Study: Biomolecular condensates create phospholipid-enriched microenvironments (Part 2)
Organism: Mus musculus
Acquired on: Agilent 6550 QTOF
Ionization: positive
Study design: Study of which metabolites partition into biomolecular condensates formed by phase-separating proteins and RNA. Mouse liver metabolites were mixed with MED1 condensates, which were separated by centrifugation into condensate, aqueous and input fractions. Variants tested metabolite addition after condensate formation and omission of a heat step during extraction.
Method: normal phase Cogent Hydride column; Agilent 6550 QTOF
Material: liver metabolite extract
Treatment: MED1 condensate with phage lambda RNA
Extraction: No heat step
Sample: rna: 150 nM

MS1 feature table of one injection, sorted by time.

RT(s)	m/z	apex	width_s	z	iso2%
66	482.4	1.9e4	21	-	-
66	458.4	1.4e4	44	-	-
66	135.1	9.7e3	5	-	-
67	531.3	2.9e4	8	-	-
67	315.2	2.7e4	42	-	-
67	385.3	2.7e4	9	-	-
67	441.4	1.4e4	43	-	-
67	456.4	1.2e4	44	-	-
67	163.1	1.2e4	41	-	-
67	404.3	1.1e4	41	-	-
67	418.3	1.1e4	32	-	-
67	552.2	9.2e3	5	-	-
67	451.4	8.8e3	25	-	-
67	289.2	7.8e3	8	-	-
68	258.2	3.2e4	42	-	-
68	400.3	2.8e4	42	-	-
68	414.4	2.6e4	23	-	-
68	384.3	2.6e4	43	-	-
68	179.1	2.3e4	42	-	-
68	256.2	2.0e4	10	-	-
68	241.1	1.9e4	42	-	-
68	314.2	1.8e4	42	-	-
68	412.4	1.8e4	43	-	-
68	426.4	1.7e4	27	-	-
68	370.3	1.7e4	43	-	-
68	290.2	1.5e4	39	-	-
68	288.2	1.4e4	43	-	-
68	386.3	1.4e4	42	-	-
68	662.1	1.1e4	13	-	-
68	107.1	1.1e4	38	-	-
68	676.1	9.3e3	12	-	-
68	157.1	9.1e3	20	-	-
68	182.1	8.4e3	8	-	-
69	318.2	3.3e4	38	1	-
69	301.2	3.1e4	42	-	-
69	183.1	2.9e4	42	-	-
69	274.2	2.9e4	42	-	-
69	137.1	2.2e4	16	-	-
69	314.3	1.9e4	42	-	-
69	237.1	1.6e4	43	-	-
